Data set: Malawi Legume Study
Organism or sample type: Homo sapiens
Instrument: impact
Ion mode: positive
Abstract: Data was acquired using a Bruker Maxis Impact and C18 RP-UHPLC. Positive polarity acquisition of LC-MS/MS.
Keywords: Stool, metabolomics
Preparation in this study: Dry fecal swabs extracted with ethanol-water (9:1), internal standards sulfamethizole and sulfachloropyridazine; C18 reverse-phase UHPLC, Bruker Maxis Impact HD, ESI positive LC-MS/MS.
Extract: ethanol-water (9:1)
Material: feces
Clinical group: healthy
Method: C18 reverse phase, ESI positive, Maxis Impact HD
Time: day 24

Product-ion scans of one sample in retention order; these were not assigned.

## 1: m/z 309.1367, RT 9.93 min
172.979:61 175.955:64 195.035:61 200.105:67 225.114:64 240.968:100 243.025:64 249.140:64 255.846:79 265.055:61 268.265:52 268.992:61 307.128:55 307.153:70

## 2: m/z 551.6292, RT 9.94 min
79.052:3 123.045:3 145.001:3 158.965:3 195.146:3 243.942:3 251.179:3 263.173:3 292.121:3 293.152:3 298.344:21 299.358:7 359.054:4 384.016:2 407.426:2 414.918:4 427.151:3 445.370:2 484.903:3 500.611:3 509.357:3 519.352:5 527.034:4 534.513:2 535.541:2 540.151:3 548.563:3 551.632:100

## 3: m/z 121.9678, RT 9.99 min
81.047:13 105.065:9 121.966:100

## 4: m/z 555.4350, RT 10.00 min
104.007:4 107.071:5 153.055:5 155.118:5 158.947:5 158.964:5 185.886:4 215.026:4 216.920:15 218.923:5 252.968:6 273.180:21 283.056:4 284.994:5 298.346:4 327.234:20 328.230:10 418.997:4 488.243:4 508.518:5 515.980:6 517.010:4 551.628:6 552.642:26 553.336:16 553.790:7 553.850:7 555.438:100

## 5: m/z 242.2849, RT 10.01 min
99.114:3 107.966:15 170.110:5 173.017:3 188.119:4 197.113:3 242.287:100

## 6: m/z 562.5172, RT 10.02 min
90.976:12 103.997:10 123.126:12 130.982:7 158.962:16 194.002:9 208.907:9 219.905:6 226.951:39 245.224:9 256.978:8 265.258:6 301.173:7 337.815:7 378.930:9 455.013:8 474.302:10 501.608:7 515.323:10 519.932:8 527.491:7 559.290:7 559.383:31 559.460:11 559.524:58 560.379:18 560.522:66 562.515:100

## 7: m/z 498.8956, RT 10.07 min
90.979:11 122.083:7 139.037:8 158.967:35 162.010:8 179.971:6 184.887:7 185.139:6 226.919:16 226.953:100 227.963:12 239.976:8 270.889:7 298.953:7 301.156:6 344.992:6 362.926:31 362.995:8 365.165:6 372.973:6 379.250:7 382.996:7 417.163:6 418.990:7 431.076:8 496.331:8 496.822:15 497.320:11

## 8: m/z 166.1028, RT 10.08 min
83.061:14 84.054:12 124.087:100 125.077:18 126.067:9 148.083:17

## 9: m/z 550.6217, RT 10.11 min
80.947:19 105.002:13 156.994:13 158.968:23 175.952:12 200.956:19 209.047:12 226.953:59 240.988:12 247.030:13 264.271:18 278.257:14 282.269:13 298.270:18 298.347:100 299.355:42 303.191:16 346.241:14 347.190:14 350.434:18 383.954:15 394.687:13 394.748:16 485.769:14 511.045:14 534.527:24 537.156:14 547.321:21

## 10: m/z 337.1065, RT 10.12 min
132.991:3 148.010:3 158.961:4 169.031:4 249.127:2 266.971:4 268.958:4 268.996:7 295.190:3 301.108:4 335.211:2 337.104:100

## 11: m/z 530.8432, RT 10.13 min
90.976:19 108.983:6 158.967:20 159.966:4 165.090:8 170.034:8 190.005:4 190.045:4 207.102:4 210.954:4 225.009:4 226.920:8 226.952:100 227.953:5 293.210:6 294.935:8 296.880:7 326.880:6 326.949:5 329.006:11 362.930:10 362.961:5 365.892:4 395.227:6 396.875:5 418.062:4 429.413:4 528.998:5

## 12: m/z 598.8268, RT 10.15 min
90.975:19 158.960:24 172.982:11 176.978:10 214.989:7 226.953:100 243.942:8 258.071:8 294.927:16 326.980:7 327.817:6 336.927:13 352.800:6 362.875:7 362.923:42 363.009:7 394.942:6 430.913:14 447.103:8 495.021:6 508.959:6 526.994:6 528.987:8 557.019:6 557.993:6 563.556:6 579.559:7 596.612:15

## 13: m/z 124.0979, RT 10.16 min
82.062:67 83.058:92 101.900:100 107.062:58

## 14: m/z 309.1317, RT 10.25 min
80.943:7 175.953:6 226.961:8 236.081:4 241.019:8 242.007:7 250.897:7 251.093:4 258.982:7 307.148:11 307.218:9 309.132:100

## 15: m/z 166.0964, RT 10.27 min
123.075:4 124.054:5 124.088:32 125.088:15 127.071:6 136.106:5 148.082:8 149.065:5 166.099:100

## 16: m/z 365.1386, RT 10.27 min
80.948:5 90.976:100 108.991:6 135.978:5 158.962:32 159.002:10 159.974:19 166.074:11 169.044:5 184.885:26 209.061:5 214.987:7 226.954:49 227.060:5 228.959:13 231.142:8 233.092:6 295.011:7 296.910:4 298.998:7 309.162:5 319.154:7 320.877:9 362.211:4 365.138:62

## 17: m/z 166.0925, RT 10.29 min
82.062:23 96.083:22 107.966:23 109.062:31 121.971:41 123.093:22 124.091:100 125.082:44 126.086:52 148.089:24 149.078:23 149.092:34 150.086:26

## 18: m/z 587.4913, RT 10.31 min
80.947:82 90.977:73 170.939:82 184.032:41 196.083:43 213.978:57 226.947:100 240.901:43 245.205:59 255.128:84 256.954:57 260.973:50 305.266:48 307.255:55 319.973:52 354.974:48 417.347:45 454.885:57 511.823:55 520.872:50 522.297:48 544.922:82 545.355:45 584.335:59 584.476:52 585.102:48 585.464:52 585.907:59

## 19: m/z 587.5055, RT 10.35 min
80.951:7 136.910:10 157.120:7 181.031:14 185.885:8 216.921:15 226.946:9 243.948:8 245.994:8 252.874:7 274.989:7 284.935:7 307.249:14 345.141:7 352.899:8 404.911:7 434.972:8 436.862:8 453.997:7 494.017:7 519.259:8 536.264:13 539.924:9 542.945:8 544.970:8 545.997:7 585.404:7 587.501:100

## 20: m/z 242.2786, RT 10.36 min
85.104:100 90.980:19 106.951:32 158.959:32 172.980:53 190.124:21 226.107:22

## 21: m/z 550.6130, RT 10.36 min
107.963:9 135.074:10 185.110:13 190.021:9 200.965:11 218.916:11 226.955:11 243.942:9 253.137:8 265.105:12 265.140:8 266.988:15 268.879:9 292.971:8 296.329:9 298.347:100 299.327:9 299.352:20 311.964:9 348.984:10 481.243:8 482.163:8 483.000:17 531.318:8 547.371:8 547.549:18 548.218:9 548.314:9

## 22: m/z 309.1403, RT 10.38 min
90.977:100 123.036:81 175.032:66 182.092:75 184.889:69 185.046:81 243.063:56

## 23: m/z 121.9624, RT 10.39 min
121.966:100 122.069:8 122.093:44

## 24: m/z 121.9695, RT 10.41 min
83.060:8 108.945:6 121.966:100

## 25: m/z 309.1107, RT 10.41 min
90.979:100 107.966:33 117.093:55 135.094:34 158.927:33 172.946:40 172.980:38 175.039:76 178.079:41 181.078:40 196.981:41 215.947:59 227.115:41 235.240:29 237.116:28 241.043:83 241.968:40 249.258:33 282.162:31 307.189:36

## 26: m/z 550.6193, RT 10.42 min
153.043:17 182.948:11 211.035:13 226.952:26 264.260:16 284.987:13 294.937:26 296.341:16 297.815:20 298.347:100 299.344:29 325.006:12 337.138:15 381.188:11 392.230:15 412.070:12 433.170:12 442.667:15 448.791:15 481.213:27 482.433:16 484.862:14 486.978:14 534.536:12 547.365:11 548.361:27 548.551:15 548.834:12

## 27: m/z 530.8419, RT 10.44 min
87.979:6 156.950:8 158.964:42 162.997:8 189.051:9 189.147:16 191.027:6 217.079:7 226.951:100 227.936:8 227.953:13 264.227:9 267.090:7 268.889:11 292.965:6 294.944:14 326.930:7 326.995:8 349.906:6 362.871:7 362.928:15 373.209:7 376.938:7 394.968:6 405.001:7 446.988:9 466.974:9 528.316:9

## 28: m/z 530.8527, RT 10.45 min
90.953:6 90.975:27 132.987:8 158.963:32 159.969:6 169.996:7 172.996:6 216.885:8 226.954:100 236.201:5 237.073:8 256.961:5 263.955:5 269.972:5 270.975:5 290.947:5 299.270:6 309.972:4 326.951:12 362.937:8 392.077:5 392.877:5 394.850:5 397.189:5 398.991:4 460.911:6 486.970:4 528.322:5

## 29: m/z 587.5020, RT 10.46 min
157.130:1 158.964:2 198.226:1 204.981:1 205.117:1 216.924:1 222.977:1 226.954:1 305.250:2 315.202:1 319.013:1 323.090:1 352.891:1 352.913:1 382.974:1 385.087:1 422.964:1 437.392:1 451.093:1 471.986:1 500.877:1 517.037:1 517.138:1 564.555:1 568.480:1 583.578:1 585.495:2 587.503:100

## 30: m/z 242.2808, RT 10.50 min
87.973:3 99.104:7 107.964:10 124.097:3 134.069:2 143.126:3 181.969:3 242.285:100
